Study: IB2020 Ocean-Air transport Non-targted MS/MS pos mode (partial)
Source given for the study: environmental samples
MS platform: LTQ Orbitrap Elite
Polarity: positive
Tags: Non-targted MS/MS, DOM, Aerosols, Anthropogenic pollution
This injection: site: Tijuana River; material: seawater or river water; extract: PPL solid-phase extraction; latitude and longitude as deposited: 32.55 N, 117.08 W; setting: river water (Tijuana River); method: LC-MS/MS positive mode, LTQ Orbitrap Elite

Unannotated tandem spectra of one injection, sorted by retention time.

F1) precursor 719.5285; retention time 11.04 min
719.5256:1.00

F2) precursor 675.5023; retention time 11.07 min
675.4988:1.00

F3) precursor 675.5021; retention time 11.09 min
675.4988:1.00

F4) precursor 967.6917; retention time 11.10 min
967.6863:1.00, 967.8521:0.04, 967.9316:0.04

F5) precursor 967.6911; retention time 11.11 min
967.6862:1.00, 967.8504:0.05, 967.9319:0.04

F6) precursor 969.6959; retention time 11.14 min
967.6859:1.00, 967.8535:0.04, 967.9320:0.04, 969.6915:0.51

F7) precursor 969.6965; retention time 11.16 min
967.6874:1.00, 967.8623:0.03, 967.9334:0.03, 969.6931:0.52

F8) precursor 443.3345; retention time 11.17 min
442.3575:0.18, 443.3326:1.00

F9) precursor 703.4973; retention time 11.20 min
702.4672:0.03, 703.4929:1.00

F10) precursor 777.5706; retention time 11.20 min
777.5662:1.00, 777.6895:0.03, 777.7427:0.03

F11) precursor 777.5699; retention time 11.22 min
777.5656:1.00, 777.6900:0.03, 777.7420:0.04

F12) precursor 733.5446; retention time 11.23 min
733.5412:1.00, 733.6555:0.03, 733.7031:0.03

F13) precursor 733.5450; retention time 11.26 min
733.5416:1.00

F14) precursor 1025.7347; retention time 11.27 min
1025.7286:1.00

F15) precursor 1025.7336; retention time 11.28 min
1025.7286:1.00, 1025.9127:0.04, 1025.9965:0.04

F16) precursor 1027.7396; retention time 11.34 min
1025.7280:1.00, 1025.9132:0.04, 1025.9958:0.04, 1027.7333:0.50

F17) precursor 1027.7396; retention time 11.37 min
1025.7274:1.00, 1025.9948:0.03, 1027.7329:0.58

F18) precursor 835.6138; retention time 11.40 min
110.1263:0.01, 167.1791:0.01, 190.0836:0.01, 219.0872:0.01
275.2967:0.01, 428.7179:0.01, 835.6080:1.00

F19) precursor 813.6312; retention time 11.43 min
63.0359:0.38, 67.0974:0.42, 71.0210:0.44, 80.0469:0.53
92.9670:0.45, 124.0844:0.42, 131.1285:0.54, 204.9648:0.46
534.2491:0.46, 535.2712:1.00, 715.8492:0.43, 766.8332:0.80

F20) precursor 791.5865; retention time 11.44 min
59.9787:0.75, 96.1271:0.89, 102.8673:0.81, 110.9776:0.88
127.9405:0.82, 223.9028:0.75, 278.0330:0.88, 310.0027:0.84
479.0149:0.93, 531.3721:0.91, 555.7535:1.00, 601.3753:0.95

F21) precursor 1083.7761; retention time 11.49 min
205.0042:0.01, 282.8950:0.01, 662.6803:0.01, 720.0886:0.01
1083.7700:1.00

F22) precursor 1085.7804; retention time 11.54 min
1083.7684:1.00, 1083.9694:0.04, 1084.0565:0.03, 1085.7742:0.52

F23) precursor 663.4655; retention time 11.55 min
75.9542:0.01, 663.4621:1.00

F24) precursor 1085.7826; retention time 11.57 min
1083.7689:1.00, 1083.9694:0.04, 1084.0571:0.03, 1085.7744:0.54

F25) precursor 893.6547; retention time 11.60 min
57.9335:0.02, 65.0100:0.02, 84.1067:0.02, 125.0665:0.02
149.1138:0.02, 169.0767:0.02, 171.1220:0.02, 177.0788:0.02
237.1565:0.03, 250.9817:0.02, 266.2790:0.02, 283.7037:0.02
317.1845:0.02, 559.1619:0.02, 580.9570:0.02, 702.4736:0.02
867.0579:0.03, 881.6083:0.02, 893.6493:1.00

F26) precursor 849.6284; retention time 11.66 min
78.9257:0.76, 93.0528:0.94, 137.1137:0.85, 140.1563:0.76
141.8478:1.00, 196.0169:0.84, 303.2231:0.98, 672.5568:0.91

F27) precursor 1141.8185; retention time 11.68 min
60.9695:0.01, 64.8905:0.01, 64.9503:0.01, 69.0244:0.01
79.9674:0.01, 84.1081:0.01, 102.0612:0.01, 107.1271:0.01
163.9186:0.01, 263.1146:0.01, 321.9800:0.01, 344.7425:0.01
553.1055:0.01, 631.1376:0.01, 694.5771:0.01, 1141.8113:1.00

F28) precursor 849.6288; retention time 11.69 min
86.0264:0.01, 91.8578:0.01, 107.0020:0.01, 118.1517:0.01
204.9615:0.01, 349.0763:0.02, 391.3318:0.01, 432.9731:0.01
505.8526:0.01, 552.8061:0.01, 555.0120:0.01, 684.7906:0.01
708.5204:0.02, 708.9468:0.01, 718.7830:0.01, 721.4937:0.01
849.6240:1.00

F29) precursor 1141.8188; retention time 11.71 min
50.9848:0.01, 52.0654:0.01, 58.9125:0.01, 58.9153:0.01
67.0860:0.01, 104.0399:0.01, 132.0242:0.01, 147.9848:0.01
158.0552:0.01, 174.0488:0.01, 207.8808:0.01, 281.9524:0.01
317.1790:0.01, 388.4629:0.01, 437.2297:0.01, 482.8312:0.01
659.1109:0.01, 702.9334:0.01, 763.2640:0.01, 849.5511:0.01
946.2750:0.01, 1060.0591:0.01, 1141.8107:1.00

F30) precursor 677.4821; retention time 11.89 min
677.4791:1.00, 677.5781:0.03, 677.6232:0.03

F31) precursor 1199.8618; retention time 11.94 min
51.9139:0.01, 89.9525:0.01, 101.8649:0.01, 152.0398:0.01
159.8733:0.01, 185.9397:0.01, 313.1997:0.01, 353.9028:0.01
365.7258:0.01, 418.2141:0.01, 479.9521:0.01, 490.7108:0.01
510.3085:0.01, 594.5300:0.01, 866.2933:0.01, 1199.8531:1.00

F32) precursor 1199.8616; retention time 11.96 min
52.9250:0.01, 63.0310:0.01, 68.0776:0.01, 93.1253:0.01
152.0142:0.01, 167.0766:0.02, 230.9436:0.01, 334.2463:0.01
571.3459:0.01, 692.9500:0.01, 960.6022:0.01, 1168.7010:0.02
1199.8544:1.00

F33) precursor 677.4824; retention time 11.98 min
677.4785:1.00, 677.6219:0.03

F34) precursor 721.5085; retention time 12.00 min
721.5053:1.00

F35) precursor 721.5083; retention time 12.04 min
721.5040:1.00, 721.6127:0.03, 721.6630:0.04

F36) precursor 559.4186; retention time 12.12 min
559.3000:0.10, 559.4158:1.00

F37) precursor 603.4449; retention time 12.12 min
483.3630:0.01, 603.4428:1.00

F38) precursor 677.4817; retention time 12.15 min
677.3593:0.03, 677.4785:1.00

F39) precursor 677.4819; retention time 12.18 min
677.3597:0.03, 677.4784:1.00

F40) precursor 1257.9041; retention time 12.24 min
65.0369:0.02, 95.0113:0.02, 155.0770:0.02, 216.2179:0.03
288.9125:0.02, 405.0882:0.02, 405.8563:0.02, 431.4693:0.02
507.3249:0.02, 615.9727:0.02, 1155.0485:0.02, 1188.1035:0.02
1257.8943:1.00
